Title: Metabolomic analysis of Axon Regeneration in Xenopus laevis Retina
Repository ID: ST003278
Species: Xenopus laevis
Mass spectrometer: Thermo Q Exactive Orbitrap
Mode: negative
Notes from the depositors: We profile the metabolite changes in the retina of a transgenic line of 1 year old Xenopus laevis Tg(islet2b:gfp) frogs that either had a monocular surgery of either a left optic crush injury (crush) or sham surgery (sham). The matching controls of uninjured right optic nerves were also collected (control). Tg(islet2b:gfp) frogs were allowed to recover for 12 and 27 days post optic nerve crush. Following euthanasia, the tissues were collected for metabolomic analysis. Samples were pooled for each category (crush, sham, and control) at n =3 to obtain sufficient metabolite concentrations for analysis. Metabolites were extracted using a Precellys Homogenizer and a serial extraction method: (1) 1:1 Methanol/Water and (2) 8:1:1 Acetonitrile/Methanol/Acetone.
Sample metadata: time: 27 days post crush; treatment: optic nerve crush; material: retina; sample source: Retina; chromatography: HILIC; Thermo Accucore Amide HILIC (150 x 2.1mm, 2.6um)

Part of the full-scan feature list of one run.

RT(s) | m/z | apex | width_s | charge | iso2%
93 | 250.103 | 1.9e3 | 10 | - | -
93 | 139.872 | 1.8e3 | 23 | - | -
93 | 353.849 | 1.5e3 | 12 | - | -
94 | 175.980 | 1.8e3 | 24 | - | -
95 | 232.764 | 8.7e3 | 14 | - | -
95 | 230.766 | 8.2e3 | 13 | - | -
95 | 179.902 | 7.0e3 | 12 | - | -
95 | 206.921 | 5.3e3 | 13 | - | -
95 | 215.877 | 4.8e3 | 14 | - | -
95 | 162.835 | 3.9e3 | 15 | - | -
95 | 232.858 | 3.5e3 | 19 | - | -
95 | 275.906 | 3.0e3 | 18 | - | -
95 | 253.773 | 2.3e3 | 14 | - | -
96 | 160.838 | 3.6e3 | 20 | - | -
96 | 177.012 | 3.0e3 | 15 | - | -
96 | 253.827 | 2.8e3 | 21 | - | -
99 | 170.870 | 3.8e4 | 4 | - | -
99 | 197.889 | 3.5e4 | 4 | - | -
99 | 186.001 | 3.5e4 | 13 | - | -
99 | 209.833 | 3.2e4 | 14 | - | -
99 | 159.878 | 3.0e4 | 14 | - | -
99 | 189.931 | 2.8e4 | 4 | - | -
99 | 158.846 | 2.6e4 | 4 | - | -
99 | 148.006 | 2.4e4 | 13 | - | -
99 | 146.938 | 2.2e4 | 13 | - | -
99 | 172.867 | 2.2e4 | 4 | - | -
99 | 142.896 | 2.1e4 | 4 | - | -
99 | 119.946 | 2.1e4 | 14 | - | -
99 | 235.926 | 2.1e4 | 4 | - | -
99 | 316.948 | 2.0e4 | 5 | - | -
99 | 259.816 | 1.9e4 | 4 | - | -
99 | 161.875 | 1.8e4 | 13 | - | -
99 | 102.956 | 1.7e4 | 3 | - | -
99 | 196.946 | 1.6e4 | 5 | - | -
99 | 197.803 | 1.5e4 | 17 | - | -
99 | 305.963 | 1.5e4 | 13 | - | -
99 | 197.963 | 1.5e4 | 5 | - | -
99 | 135.970 | 1.4e4 | 6 | - | -
99 | 182.896 | 1.4e4 | 4 | - | -
99 | 264.935 | 1.3e4 | 8 | - | -
99 | 166.832 | 1.2e4 | 13 | - | -
99 | 263.115 | 1.2e4 | 14 | - | -
99 | 199.886 | 1.2e4 | 4 | - | -
99 | 258.916 | 1.2e4 | 4 | - | -
99 | 384.936 | 1.1e4 | 5 | - | -
99 | 249.099 | 1.0e4 | 14 | - | -
99 | 325.184 | 1.0e4 | 4 | - | -
99 | 188.933 | 1.0e4 | 6 | - | -
99 | 122.893 | 9.8e3 | 12 | - | -
99 | 126.880 | 9.4e3 | 5 | - | -
99 | 170.943 | 9.2e3 | 5 | - | -
99 | 118.013 | 8.8e3 | 7 | - | -
99 | 159.886 | 8.7e3 | 6 | - | -
99 | 332.922 | 8.6e3 | 8 | - | -
99 | 215.868 | 8.2e3 | 19 | - | -
99 | 236.081 | 8.2e3 | 4 | - | -
99 | 203.844 | 8.0e3 | 4 | - | -
99 | 160.022 | 7.8e3 | 6 | - | -
99 | 211.916 | 7.8e3 | 6 | - | -
99 | 98.906 | 7.6e3 | 5 | - | -
99 | 311.169 | 7.5e3 | 5 | - | -
99 | 161.849 | 7.5e3 | 8 | - | -
99 | 144.893 | 7.1e3 | 5 | - | -
99 | 145.949 | 7.1e3 | 6 | - | -
99 | 152.925 | 7.0e3 | 5 | - | -
99 | 234.761 | 6.8e3 | 14 | - | -
99 | 194.924 | 6.7e3 | 7 | - | -
99 | 248.887 | 6.6e3 | 7 | - | -
99 | 121.943 | 6.6e3 | 8 | - | -
99 | 169.873 | 6.5e3 | 4 | - | -
99 | 336.859 | 6.2e3 | 9 | - | -
99 | 115.003 | 6.0e3 | 5 | - | -
99 | 199.799 | 6.0e3 | 7 | - | -
99 | 225.897 | 5.8e3 | 10 | - | -
99 | 217.865 | 5.6e3 | 14 | - | -
99 | 196.892 | 5.4e3 | 20 | - | -
99 | 108.934 | 5.4e3 | 4 | - | -
99 | 202.802 | 5.4e3 | 14 | - | -
99 | 145.941 | 5.2e3 | 6 | - | -
99 | 163.846 | 5.1e3 | 18 | - | -
99 | 118.930 | 4.8e3 | 19 | - | -
99 | 130.957 | 4.8e3 | 6 | - | -
99 | 177.844 | 4.7e3 | 20 | - | -
99 | 213.916 | 4.5e3 | 5 | - | -
99 | 378.150 | 4.5e3 | 10 | - | -
99 | 171.870 | 4.4e3 | 15 | - | -
99 | 179.841 | 4.3e3 | 4 | - | -
99 | 252.916 | 4.3e3 | 9 | - | -
99 | 181.899 | 4.0e3 | 13 | - | -
99 | 133.991 | 3.6e3 | 9 | - | -
99 | 110.933 | 3.6e3 | 7 | - | -
99 | 520.910 | 3.6e3 | 7 | - | -
99 | 333.938 | 3.5e3 | 18 | - | -
99 | 261.813 | 3.5e3 | 12 | - | -
99 | 181.837 | 2.9e3 | 17 | - | -
99 | 245.947 | 2.8e3 | 16 | - | -
99 | 171.831 | 2.8e3 | 12 | - | -
99 | 100.903 | 2.8e3 | 7 | - | -
99 | 326.904 | 2.7e3 | 18 | - | -
99 | 94.924 | 2.7e3 | 6 | - | -
99 | 87.715 | 2.6e3 | 4 | - | -
99 | 368.121 | 2.6e3 | 10 | - | -
99 | 135.920 | 2.6e3 | 14 | - | -
99 | 144.922 | 2.5e3 | 14 | - | -
99 | 111.019 | 2.5e3 | 18 | - | -
99 | 87.718 | 2.5e3 | 10 | - | -
99 | 281.126 | 2.4e3 | 7 | - | -
99 | 223.830 | 2.2e3 | 8 | - | -
99 | 116.927 | 2.1e3 | 25 | - | -
102 | 68.994 | 2.0e4 | 10 | - | -
102 | 112.982 | 5.8e3 | 10 | - | -
103 | 180.972 | 4.0e4 | 3 | - | -
103 | 255.822 | 3.9e4 | 6 | - | -
103 | 137.008 | 3.8e4 | 5 | - | -
103 | 185.865 | 3.8e4 | 6 | - | -
103 | 196.811 | 3.2e4 | 15 | - | -
103 | 129.975 | 2.8e4 | 5 | - | -
103 | 248.960 | 2.7e4 | 5 | - | -
103 | 210.061 | 2.7e4 | 15 | - | -
103 | 146.965 | 2.2e4 | 5 | - | -
103 | 164.004 | 2.1e4 | 24 | - | -
103 | 159.878 | 1.8e4 | 6 | - | -
103 | 189.931 | 1.4e4 | 4 | - | -
103 | 142.896 | 1.4e4 | 6 | - | -
103 | 119.946 | 1.2e4 | 4 | - | -
103 | 135.970 | 1.1e4 | 13 | - | -
103 | 190.858 | 1.1e4 | 5 | - | -
103 | 186.103 | 1.1e4 | 14 | - | -
103 | 259.816 | 1.0e4 | 5 | - | -
103 | 105.959 | 9.4e3 | 5 | - | -
103 | 195.806 | 7.6e3 | 14 | - | -
103 | 213.883 | 7.6e3 | 6 | - | -
103 | 173.084 | 5.8e3 | 6 | - | -
103 | 325.184 | 5.6e3 | 6 | - | -
103 | 136.909 | 5.4e3 | 6 | - | -
103 | 122.893 | 4.3e3 | 6 | - | -
103 | 240.902 | 4.1e3 | 5 | - | -
103 | 110.975 | 4.0e3 | 7 | - | -
103 | 132.864 | 4.0e3 | 7 | - | -
103 | 171.870 | 3.8e3 | 6 | - | -
103 | 195.816 | 3.0e3 | 27 | - | -
103 | 441.681 | 2.4e3 | 16 | - | -
103 | 165.836 | 2.4e3 | 22 | - | -
103 | 197.779 | 2.2e3 | 5 | - | -
104 | 82.971 | 3.7e4 | 12 | - | -
104 | 128.958 | 2.2e4 | 5 | - | -
104 | 197.889 | 1.4e4 | 6 | - | -
104 | 102.956 | 1.2e4 | 4 | - | -
104 | 207.918 | 1.2e4 | 6 | - | -
104 | 408.179 | 3.3e3 | 34 | - | -
104 | 258.819 | 2.4e3 | 12 | - | -
104 | 789.437 | 2.0e3 | 8 | - | -
105 | 146.938 | 9.9e3 | 6 | - | -
105 | 171.831 | 2.6e3 | 8 | - | -
105 | 439.684 | 1.7e3 | 23 | - | -
106 | 138.005 | 1.2e4 | 7 | - | -
106 | 224.803 | 7.4e3 | 7 | - | -
106 | 789.418 | 2.7e3 | 29 | - | -
106 | 288.088 | 1.7e3 | 12 | - | -
111 | 199.799 | 2.6e3 | 14 | - | -
112 | 137.008 | 3.3e4 | 4 | - | -
112 | 248.960 | 3.0e4 | 6 | - | -
112 | 128.958 | 2.6e4 | 4 | - | -
112 | 235.926 | 1.4e4 | 17 | - | -
112 | 316.948 | 1.4e4 | 6 | - | -
112 | 264.935 | 8.1e3 | 5 | - | -
112 | 167.836 | 8.0e3 | 36 | - | -
112 | 173.084 | 5.1e3 | 6 | - | -
112 | 452.923 | 4.2e3 | 7 | - | -
112 | 156.056 | 2.9e3 | 10 | - | -
112 | 253.773 | 2.2e3 | 21 | - | -
112 | 250.884 | 1.9e3 | 9 | - | -
113 | 144.991 | 1.5e4 | 30 | - | -
113 | 179.862 | 4.4e3 | 25 | - | -
113 | 171.831 | 2.7e3 | 39 | - | -
114 | 139.001 | 3.8e4 | 6 | - | -
114 | 191.855 | 3.3e4 | 7 | - | -
114 | 68.994 | 2.0e4 | 5 | - | -
114 | 296.982 | 1.8e3 | 26 | - | -
115 | 177.865 | 8.1e3 | 34 | - | -
115 | 316.727 | 3.6e3 | 18 | - | -
115 | 255.770 | 2.1e3 | 19 | - | -
115 | 378.150 | 1.8e3 | 15 | - | -
116 | 91.876 | 1.7e3 | 43 | - | -
117 | 169.834 | 1.5e3 | 4 | - | -
118 | 170.870 | 3.9e4 | 10 | - | -
118 | 158.846 | 3.7e4 | 10 | - | -
118 | 146.938 | 2.4e4 | 4 | - | -
118 | 196.811 | 2.4e4 | 15 | 1 | -
118 | 68.994 | 2.3e4 | 6 | - | -
118 | 159.869 | 2.1e4 | 14 | - | -
118 | 172.867 | 2.1e4 | 17 | - | -
118 | 159.878 | 2.1e4 | 4 | - | -
118 | 191.000 | 2.0e4 | 42 | - | -
118 | 141.867 | 1.9e4 | 4 | - | -
118 | 186.103 | 1.8e4 | 7 | - | -
118 | 135.970 | 1.8e4 | 13 | - | -
118 | 182.896 | 1.7e4 | 7 | - | -
118 | 161.875 | 1.5e4 | 4 | - | -
118 | 178.977 | 1.3e4 | 51 | - | -
